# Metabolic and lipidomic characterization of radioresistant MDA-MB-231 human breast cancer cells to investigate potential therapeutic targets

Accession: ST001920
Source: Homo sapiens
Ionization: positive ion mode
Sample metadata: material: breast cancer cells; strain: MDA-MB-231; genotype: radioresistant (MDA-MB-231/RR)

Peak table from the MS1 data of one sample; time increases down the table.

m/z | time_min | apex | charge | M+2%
823.2 | 1.30 | 2.1e4 | - | -
686.1 | 1.30 | 1.7e4 | - | -
1040.6 | 1.30 | 1.7e4 | - | -
762.5 | 1.30 | 3.1e4 | - | -
508.6 | 1.30 | 2.6e4 | - | -
824.6 | 1.30 | 2.0e4 | 1 | -
1008.5 | 1.30 | 2.0e4 | - | -
1033.9 | 1.30 | 2.0e4 | - | -
600.7 | 1.30 | 1.9e4 | - | -
742.1 | 1.30 | 1.7e4 | - | -
808.5 | 1.31 | 2.6e4 | - | -
805.5 | 1.31 | 2.5e4 | - | -
1055.5 | 1.31 | 1.6e4 | - | -
778.2 | 1.31 | 2.6e4 | - | -
833.1 | 1.31 | 2.3e4 | - | -
564.2 | 1.31 | 2.3e4 | - | -
1037.9 | 1.31 | 1.7e4 | 1 | -
578.8 | 1.31 | 2.8e4 | - | -
774.4 | 1.31 | 2.5e4 | - | -
606.9 | 1.31 | 2.0e4 | - | -
754.5 | 1.31 | 2.0e4 | - | -
986.5 | 1.31 | 1.9e4 | - | -
623.0 | 1.31 | 1.8e4 | - | -
896.9 | 1.31 | 1.7e4 | - | -
575.3 | 1.31 | 1.6e4 | - | -
1035.1 | 1.31 | 2.5e4 | - | -
611.4 | 1.31 | 2.0e4 | - | -
684.9 | 1.31 | 1.7e4 | - | -
806.8 | 1.31 | 1.7e4 | - | -
1071.5 | 1.31 | 1.6e4 | - | -
774.7 | 1.31 | 3.1e4 | - | -
748.3 | 1.31 | 2.7e4 | - | -
826.1 | 1.31 | 1.9e4 | - | -
791.2 | 1.31 | 1.8e4 | - | -
895.3 | 1.32 | 2.5e4 | - | -
1052.5 | 1.32 | 1.9e4 | - | -
748.4 | 1.32 | 2.1e4 | - | -
766.4 | 1.32 | 1.6e4 | - | -
774.9 | 1.32 | 2.4e4 | - | -
821.1 | 1.32 | 2.4e4 | - | -
986.2 | 1.32 | 2.1e4 | - | -
522.5 | 1.32 | 2.0e4 | - | -
817.2 | 1.32 | 3.1e4 | - | -
813.5 | 1.32 | 1.9e4 | - | -
744.2 | 1.32 | 1.9e4 | - | -
599.0 | 1.32 | 1.8e4 | - | -
719.5 | 1.33 | 1.9e4 | - | -
679.8 | 1.33 | 1.9e4 | - | -
504.6 | 1.33 | 1.9e4 | - | -
832.7 | 1.33 | 2.6e4 | - | -
794.2 | 1.33 | 2.3e4 | - | -
593.7 | 1.33 | 2.3e4 | - | -
740.3 | 1.33 | 1.7e4 | - | -
820.2 | 1.33 | 2.8e4 | - | -
718.4 | 1.33 | 2.3e4 | - | -
772.6 | 1.33 | 2.2e4 | - | -
797.1 | 1.33 | 2.1e4 | - | -
834.8 | 1.33 | 2.1e4 | - | -
1042.6 | 1.33 | 1.9e4 | - | -
835.3 | 1.33 | 1.9e4 | - | -
769.4 | 1.33 | 1.8e4 | - | -
1039.0 | 1.33 | 1.8e4 | - | -
904.4 | 1.33 | 1.7e4 | 1 | -
795.6 | 1.33 | 2.3e4 | - | -
504.5 | 1.33 | 1.9e4 | - | -
693.1 | 1.33 | 1.8e4 | - | -
1033.1 | 1.33 | 1.8e4 | - | -
1072.1 | 1.33 | 1.8e4 | - | -
628.1 | 1.33 | 1.8e4 | - | -
762.2 | 1.33 | 2.7e4 | - | -
615.0 | 1.33 | 2.1e4 | - | -
756.5 | 1.33 | 1.9e4 | - | -
1041.8 | 1.33 | 1.7e4 | - | -
770.6 | 1.33 | 1.6e4 | - | -
613.3 | 1.33 | 1.6e4 | - | -
1054.7 | 1.34 | 1.9e4 | - | -
821.7 | 1.34 | 1.8e4 | - | -
719.8 | 1.34 | 1.7e4 | - | -
813.1 | 1.34 | 1.6e4 | - | -
831.8 | 1.34 | 2.6e4 | - | -
985.3 | 1.34 | 2.4e4 | 1 | -
706.5 | 1.34 | 2.4e4 | - | -
704.6 | 1.34 | 2.0e4 | - | -
703.9 | 1.34 | 1.7e4 | - | -
785.0 | 1.34 | 3.1e4 | - | -
822.8 | 1.34 | 2.3e4 | - | -
730.5 | 1.34 | 2.1e4 | - | -
1046.3 | 1.34 | 2.0e4 | - | -
1043.1 | 1.34 | 1.9e4 | 1 | -
584.6 | 1.34 | 1.7e4 | - | -
817.3 | 1.34 | 2.8e4 | - | -
537.0 | 1.34 | 1.7e4 | - | -
797.4 | 1.34 | 2.9e4 | - | -
610.1 | 1.34 | 2.5e4 | - | -
805.4 | 1.34 | 2.4e4 | - | -
721.5 | 1.34 | 2.4e4 | - | -
806.4 | 1.34 | 2.3e4 | - | -
830.7 | 1.34 | 1.9e4 | - | -
629.2 | 1.34 | 1.7e4 | - | -
814.4 | 1.35 | 2.4e4 | - | -
811.9 | 1.35 | 2.1e4 | - | -
752.4 | 1.35 | 1.8e4 | - | -
680.1 | 1.35 | 1.8e4 | - | -
823.8 | 1.35 | 1.8e4 | - | -
783.5 | 1.35 | 2.5e4 | - | -
750.4 | 1.35 | 2.3e4 | - | -
763.1 | 1.35 | 2.1e4 | - | -
685.1 | 1.35 | 2.0e4 | - | -
1167.9 | 1.35 | 2.0e4 | - | -
836.2 | 1.35 | 1.8e4 | - | -
907.3 | 1.35 | 1.7e4 | - | -
797.8 | 1.35 | 1.9e4 | - | -
607.0 | 1.35 | 1.9e4 | - | -
792.8 | 1.35 | 1.8e4 | - | -
837.2 | 1.35 | 1.7e4 | - | -
943.7 | 1.35 | 1.6e4 | 1 | -
733.4 | 1.35 | 3.1e4 | - | -
718.4 | 1.35 | 2.5e4 | - | -
834.4 | 1.35 | 2.2e4 | - | -
590.7 | 1.35 | 2.1e4 | - | -
684.1 | 1.35 | 2.0e4 | - | -
615.1 | 1.36 | 2.5e4 | - | -
612.7 | 1.36 | 2.3e4 | - | -
831.6 | 1.36 | 2.0e4 | - | -
821.4 | 1.36 | 1.8e4 | - | -
782.1 | 1.36 | 1.7e4 | - | -
985.6 | 1.36 | 2.4e4 | - | -
628.4 | 1.36 | 2.1e4 | - | -
834.5 | 1.36 | 1.7e4 | - | -
718.5 | 1.36 | 3.3e4 | - | -
586.2 | 1.36 | 2.6e4 | 1 | -
806.1 | 1.36 | 2.4e4 | - | -
895.4 | 1.36 | 2.2e4 | - | -
821.8 | 1.36 | 1.9e4 | - | -
684.4 | 1.36 | 1.8e4 | - | -
598.6 | 1.36 | 1.7e4 | - | -
592.8 | 1.36 | 3.2e4 | - | -
1035.7 | 1.36 | 2.4e4 | 1 | -
703.5 | 1.36 | 2.3e4 | - | -
612.1 | 1.36 | 2.2e4 | - | -
1042.4 | 1.36 | 1.9e4 | 1 | -
798.1 | 1.36 | 1.8e4 | - | -
1069.5 | 1.36 | 1.6e4 | - | -
1014.3 | 1.36 | 2.9e4 | - | -
1036.6 | 1.36 | 2.8e4 | 1 | -
613.0 | 1.36 | 2.1e4 | - | -
1156.5 | 1.36 | 1.7e4 | - | -
1010.0 | 1.37 | 3.0e4 | - | -
896.1 | 1.37 | 2.7e4 | - | -
1033.2 | 1.37 | 2.0e4 | 1 | -
735.5 | 1.37 | 2.0e4 | 1 | -
639.1 | 1.37 | 1.9e4 | - | -
780.5 | 1.37 | 1.8e4 | - | -
795.5 | 1.37 | 1.7e4 | - | -
759.8 | 1.37 | 2.7e4 | - | -
609.5 | 1.37 | 2.6e4 | - | -
832.5 | 1.37 | 2.5e4 | - | -
796.7 | 1.37 | 2.1e4 | - | -
825.0 | 1.37 | 2.0e4 | - | -
1034.5 | 1.37 | 2.0e4 | - | -
642.3 | 1.37 | 1.7e4 | - | -
627.1 | 1.37 | 2.2e4 | - | -
850.4 | 1.37 | 1.7e4 | - | -
706.5 | 1.37 | 2.6e4 | - | -
986.2 | 1.37 | 2.1e4 | - | -
624.4 | 1.37 | 2.0e4 | - | -
585.1 | 1.37 | 3.0e4 | - | -
766.3 | 1.37 | 2.8e4 | - | -
704.5 | 1.37 | 2.1e4 | - | -
826.0 | 1.37 | 2.1e4 | 1 | -
814.3 | 1.37 | 2.0e4 | - | -
596.4 | 1.37 | 1.7e4 | - | -
810.4 | 1.38 | 2.8e4 | - | -
1042.1 | 1.38 | 2.1e4 | - | -
1056.1 | 1.38 | 1.8e4 | - | -
986.7 | 1.38 | 1.7e4 | - | -
790.3 | 1.38 | 2.5e4 | - | -
612.9 | 1.38 | 2.2e4 | - | -
522.4 | 1.38 | 1.8e4 | - | -
750.3 | 1.38 | 1.7e4 | - | -
598.3 | 1.38 | 1.7e4 | - | -
606.6 | 1.38 | 1.6e4 | - | -
769.3 | 1.38 | 2.1e4 | - | -
1008.7 | 1.38 | 2.5e4 | - | -
625.9 | 1.38 | 2.3e4 | - | -
778.5 | 1.38 | 2.1e4 | - | -
793.3 | 1.38 | 1.9e4 | - | -
684.3 | 1.38 | 1.8e4 | - | -
831.2 | 1.38 | 1.7e4 | - | -
1169.4 | 1.38 | 1.6e4 | - | -
716.3 | 1.38 | 1.6e4 | - | -
826.5 | 1.38 | 2.3e4 | - | -
985.7 | 1.38 | 2.2e4 | - | -
775.1 | 1.38 | 2.2e4 | - | -
822.6 | 1.38 | 2.1e4 | - | -
564.0 | 1.38 | 2.0e4 | - | -
758.2 | 1.39 | 2.8e4 | - | -
592.2 | 1.39 | 2.3e4 | - | -
794.5 | 1.39 | 2.2e4 | - | -
833.8 | 1.39 | 2.2e4 | - | -
